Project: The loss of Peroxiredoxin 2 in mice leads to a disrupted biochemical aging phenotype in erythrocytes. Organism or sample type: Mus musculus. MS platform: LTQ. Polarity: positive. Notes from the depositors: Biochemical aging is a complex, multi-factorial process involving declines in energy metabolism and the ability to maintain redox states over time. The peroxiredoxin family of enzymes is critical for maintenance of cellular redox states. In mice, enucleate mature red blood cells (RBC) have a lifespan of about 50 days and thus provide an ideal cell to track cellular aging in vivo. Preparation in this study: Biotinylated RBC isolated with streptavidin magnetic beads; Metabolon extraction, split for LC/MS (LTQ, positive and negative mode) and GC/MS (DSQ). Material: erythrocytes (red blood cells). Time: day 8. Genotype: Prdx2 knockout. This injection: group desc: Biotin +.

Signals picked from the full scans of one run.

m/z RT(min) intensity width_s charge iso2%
894.8 5.75 2.0e4 3 - -
333.2 5.75 1.6e4 6 - -
248.1 5.75 1.5e4 7 - -
684.4 5.75 1.2e4 4 - -
409.3 5.76 4.8e4 9 - -
452.1 5.76 4.2e4 4 - -
567.5 5.76 3.5e4 2 - -
481.5 5.76 3.3e4 5 - -
637.6 5.76 3.2e4 4 - -
269.3 5.76 2.6e4 4 - -
904.2 5.76 2.3e4 11 - -
714.3 5.76 1.9e4 4 - -
281.2 5.76 1.9e4 4 - -
292.2 5.76 1.7e4 2 - -
551.5 5.76 1.5e4 6 - -
438.3 5.76 1.3e4 5 - -
698.0 5.76 1.2e4 3 - -
408.3 5.77 7.2e4 2 - -
812.4 5.77 6.6e4 2 - -
477.9 5.77 6.5e4 9 - -
427.2 5.77 5.6e4 5 - -
824.5 5.77 5.5e4 3 1 -
344.9 5.77 3.6e4 6 - -
612.0 5.77 3.2e4 2 - -
878.4 5.77 2.8e4 4 - -
890.6 5.77 2.8e4 5 - -
912.4 5.77 2.4e4 6 - -
228.2 5.77 2.2e4 15 - -
819.6 5.77 2.0e4 7 - -
298.2 5.77 2.0e4 9 - -
288.2 5.77 1.6e4 6 - -
613.3 5.77 1.5e4 10 - -
914.2 5.77 1.5e4 7 - -
594.3 5.77 1.1e4 3 - -
839.3 5.77 8.0e4 2 - -
445.3 5.77 6.8e4 3 1 -
418.4 5.77 6.6e4 10 - -
739.9 5.77 4.5e4 2 - -
364.2 5.77 4.2e4 2 - -
160.3 5.77 3.9e4 11 - -
873.8 5.77 3.8e4 4 - -
343.2 5.77 3.7e4 5 - -
863.4 5.77 3.1e4 9 1 -
345.2 5.77 2.8e4 11 - -
820.9 5.77 2.4e4 4 - -
378.3 5.77 2.0e4 4 - -
314.1 5.77 1.9e4 3 - -
503.8 5.77 1.8e4 4 - -
630.3 5.77 1.6e4 9 - -
260.2 5.77 1.4e4 4 - -
491.9 5.77 1.2e4 3 - -
344.1 5.78 7.0e4 4 - -
834.9 5.78 4.6e4 3 - -
859.0 5.78 3.4e4 8 - -
320.2 5.78 3.4e4 2 - -
349.3 5.78 3.3e4 4 - -
297.2 5.78 2.7e4 8 - -
721.4 5.78 2.5e4 3 - -
495.3 5.78 2.3e4 5 - -
328.4 5.78 2.2e4 5 - -
529.3 5.78 1.9e4 4 - -
866.3 5.78 1.9e4 4 - -
842.2 5.79 8.4e4 3 - -
386.0 5.79 6.5e4 4 - -
369.4 5.79 4.1e4 8 - -
189.1 5.79 3.9e4 13 - -
678.4 5.79 3.1e4 3 1 -
887.0 5.79 2.4e4 10 - -
366.2 5.79 2.0e4 8 - -
322.3 5.79 3.0e4 8 - -
311.3 5.79 1.9e4 12 - -
499.4 5.79 1.7e4 4 - -
769.1 5.79 1.7e4 2 - -
153.1 5.79 1.6e4 4 - -
526.0 5.80 8.1e4 3 1 -
467.2 5.80 5.8e4 2 - -
453.3 5.80 3.7e4 3 - -
468.1 5.80 3.4e4 4 - -
872.4 5.80 2.9e4 12 - -
880.4 5.80 2.3e4 5 - -
891.3 5.80 1.5e4 9 - -
905.5 5.80 1.4e4 4 - -
141.2 5.80 1.3e4 7 - -
196.0 5.80 4.9e4 15 - -
585.1 5.80 3.7e4 4 - -
763.5 5.80 3.2e4 4 - -
212.2 5.80 2.7e4 6 - -
300.2 5.80 2.4e4 10 - -
888.4 5.80 2.1e4 11 - -
158.2 5.80 1.9e4 7 - -
512.3 5.80 1.9e4 4 - -
253.2 5.80 1.5e4 4 - -
222.2 5.80 1.5e4 6 - -
219.0 5.80 1.2e4 4 - -
853.5 5.81 3.5e4 6 - -
587.0 5.81 3.0e4 4 - -
586.3 5.81 2.9e4 4 - -
532.3 5.81 2.4e4 2 - -
216.2 5.81 2.3e4 15 - -
275.3 5.81 1.6e4 4 - -
646.6 5.81 1.6e4 5 - -
856.3 5.81 1.4e4 3 - -
404.3 5.81 1.4e4 3 - -
132.3 5.81 1.4e4 5 - -
291.2 5.81 1.3e4 4 - -
390.4 5.82 4.9e4 7 - -
871.5 5.82 4.8e4 4 - -
268.2 5.82 2.0e4 11 - -
509.8 5.82 1.7e4 6 - -
881.3 5.82 1.7e4 4 - -
917.4 5.82 1.6e4 2 - -
101.2 5.82 8.2e4 44 - -
773.5 5.82 5.6e4 4 1 -
502.1 5.82 3.5e4 6 - -
706.2 5.82 2.4e4 3 - -
686.4 5.82 1.6e4 6 - -
607.4 5.82 1.6e4 4 - -
800.8 5.83 2.2e4 5 - -
220.1 5.83 2.1e4 12 - -
730.3 5.83 2.0e4 3 - -
687.4 5.83 1.6e4 2 - -
507.6 5.83 1.5e4 3 - -
438.2 5.83 1.1e4 6 - -
138.1 5.83 1.1e4 4 - -
672.0 5.84 4.0e4 4 1 -
874.4 5.84 3.6e4 4 - -
764.5 5.84 2.4e4 1 - -
704.8 5.84 2.3e4 4 - -
859.6 5.84 2.0e4 4 - -
605.9 5.84 2.0e4 4 - -
734.1 5.84 2.0e4 6 - -
735.1 5.84 1.9e4 4 - -
302.2 5.84 1.8e4 5 - -
635.2 5.84 1.6e4 4 - -
264.1 5.84 1.5e4 10 - -
281.2 5.84 1.4e4 7 - -
674.1 5.84 1.3e4 4 - -
825.7 5.85 7.8e4 2 - -
375.3 5.85 5.6e4 3 - -
897.4 5.85 5.1e4 5 - -
428.1 5.85 4.8e4 3 1 -
425.5 5.85 4.3e4 5 - -
870.8 5.85 3.3e4 4 - -
190.1 5.85 3.3e4 4 - -
802.5 5.85 3.3e4 2 - -
902.7 5.85 3.1e4 3 - -
447.3 5.85 3.1e4 2 - -
319.3 5.85 3.0e4 2 - -
104.2 5.85 2.7e4 14 - -
463.5 5.85 2.7e4 2 - -
215.2 5.85 2.6e4 9 - -
610.0 5.85 2.6e4 4 - -
321.3 5.85 2.3e4 4 - -
542.3 5.85 2.2e4 5 - -
192.1 5.85 2.2e4 10 - -
258.1 5.85 2.2e4 7 - -
855.6 5.85 2.1e4 4 - -
405.5 5.85 2.0e4 5 - -
309.2 5.85 2.0e4 9 - -
735.9 5.85 1.9e4 2 - -
690.3 5.85 1.8e4 7 - -
233.3 5.85 1.8e4 12 - -
606.9 5.85 1.8e4 3 - -
243.2 5.85 1.8e4 5 - -
303.3 5.85 1.8e4 8 - -
288.1 5.85 1.6e4 5 - -
276.2 5.85 1.6e4 9 - -
358.3 5.85 1.6e4 3 - -
227.1 5.85 1.6e4 10 - -
118.3 5.85 1.3e4 8 - -
746.1 5.85 1.3e4 3 - -
603.5 5.85 1.2e4 2 - -
745.5 5.85 1.2e4 3 - -
723.7 5.85 1.1e4 3 - -
208.2 5.85 5.4e4 10 - -
898.1 5.85 4.9e4 4 - -
604.3 5.85 4.3e4 4 - -
373.5 5.85 4.1e4 3 - -
900.4 5.85 3.4e4 3 1 -
605.3 5.85 3.0e4 3 - -
645.5 5.85 2.4e4 2 - -
374.3 5.85 2.1e4 4 - -
598.3 5.85 2.1e4 3 - -
312.4 5.85 1.6e4 4 - -
910.5 5.85 1.6e4 4 - -
693.4 5.85 1.1e4 4 - -
829.8 5.86 6.7e4 3 - -
204.2 5.86 6.3e4 15 - -
376.2 5.86 4.5e4 5 - -
554.4 5.86 2.9e4 4 1 -
875.5 5.86 2.8e4 11 - -
176.1 5.86 2.5e4 15 - -
882.2 5.86 2.3e4 5 - -
365.4 5.86 2.3e4 10 - -
218.1 5.86 2.3e4 4 - -
285.3 5.86 2.1e4 3 - -
380.3 5.86 2.0e4 4 - -
379.3 5.86 2.0e4 3 - -
846.5 5.86 2.0e4 5 - -
611.1 5.86 1.9e4 2 - -
